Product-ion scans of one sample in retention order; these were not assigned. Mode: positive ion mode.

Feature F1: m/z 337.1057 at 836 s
m/z (Th)           relative abundance
-------------------------------------
82.9401            600
90.9756            766
122.0314           800
170.9598           600
184.8864           500
190.9005           832
197.0753           999
199.0008           566
210.2228           899
212.1973           866
214.9867           866
226.9467           500
262.0612           633
266.1607           699
277.2920           800
290.8872           766
305.3146           899
334.8977           500
334.9809           733
335.1109           666

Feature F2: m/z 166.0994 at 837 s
m/z (Th)           relative abundance
-------------------------------------
83.0595            171
108.0463           85
123.0813           76
124.0870           268
124.9239           40
125.0834           195
126.0823           64
133.0472           49
149.0830           167
150.0534           97
162.0732           70
163.8740           37
166.0962           999

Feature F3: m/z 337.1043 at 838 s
m/z (Th)           relative abundance
-------------------------------------
80.9436            73
99.0716            79
107.9667           82
118.9587           62
121.0917           104
127.0612           56
127.1309           68
130.0514           79
165.1641           48
171.8170           40
188.9286           54
194.1904           40
196.1695           51
201.0184           68
231.9248           54
252.1636           99
269.8547           62
273.1395           34
293.8576           37
311.8748           54
319.0853           51
337.1083           999

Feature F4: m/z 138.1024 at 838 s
m/z (Th)           relative abundance
-------------------------------------
96.0462            47
97.0704            40
98.0777            65
118.9703           39
121.0778           35
138.1006           999

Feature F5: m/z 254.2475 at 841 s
m/z (Th)           relative abundance
-------------------------------------
83.0841            55
97.1033            62
176.9977           48
178.0631           48
184.8907           179
185.8908           65
212.1167           48
212.2332           65
213.2433           69
213.8971           69
239.1045           62
254.2489           999

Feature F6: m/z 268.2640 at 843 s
m/z (Th)           relative abundance
-------------------------------------
80.9472            96
84.0862            96
97.0980            70
127.1104           51
149.1299           61
198.1836           109
218.0345           67
226.0272           61
226.2521           472
226.9110           51
227.2529           51
229.1137           70
249.1485           57
253.0163           48
268.2648           999

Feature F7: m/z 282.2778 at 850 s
m/z (Th)           relative abundance
-------------------------------------
80.9478            280
90.9704            88
95.0866            69
96.0868            158
147.0018           82
167.0058           54
214.9717           69
216.9233           88
216.9838           91
228.8904           60
237.8322           76
238.8791           54
240.2686           44
240.9096           88
248.2361           95
266.2317           91
282.2816           999

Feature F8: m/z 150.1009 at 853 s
m/z (Th)           relative abundance
-------------------------------------
80.9465            322
82.9411            252
90.9774            172
109.0770           156
110.0898           188
123.1213           161
133.0727           113
136.0689           134
150.1011           999

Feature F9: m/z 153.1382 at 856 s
m/z (Th)           relative abundance
-------------------------------------
108.0776           146
109.0790           79
125.0825           61
133.9718           58
153.1398           999

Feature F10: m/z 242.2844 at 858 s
m/z (Th)           relative abundance
-------------------------------------
90.9762            107
133.9741           73
135.9880           77
158.9632           63
184.8913           206
188.0174           43
198.2184           93
226.1035           60
242.2816           999

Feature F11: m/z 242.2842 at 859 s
m/z (Th)           relative abundance
-------------------------------------
85.1001            92
90.9739            226
106.9475           150
107.9638           372
109.1023           125
111.0675           84
143.9940           109
158.9630           96
159.1028           75
172.9813           138
175.9546           146
189.0527           46
191.1566           84
199.2246           67
200.1118           71
202.9971           125
219.9751           54
242.2856           999

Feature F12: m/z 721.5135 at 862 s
m/z (Th)           relative abundance
-------------------------------------
107.9684           80
133.0847           61
158.9594           56
175.0262           58
209.9945           85
226.9498           93
229.0002           61
282.1714           102
313.9143           63
318.8338           68
322.2875           66
327.9746           71
345.8138           76
381.0031           63
412.9537           58
473.8063           63
495.9975           56
510.8879           68
514.8529           58
551.3429           83
585.8788           63
595.4822           93
596.4823           61
597.4753           61
647.7538           85
663.4526           166
664.4592           63
665.4686           76
685.3649           93
685.4413           999
686.3795           61
686.4606           234
704.4528           63
713.2980           61
719.5088           124
720.0020           63

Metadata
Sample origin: Citrus sinensis
Acquired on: maXis 4G
Preparation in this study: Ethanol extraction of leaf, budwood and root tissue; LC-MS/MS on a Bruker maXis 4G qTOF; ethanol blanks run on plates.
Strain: Hamlin scion
Extract: ethanol
Material: Leaf
Data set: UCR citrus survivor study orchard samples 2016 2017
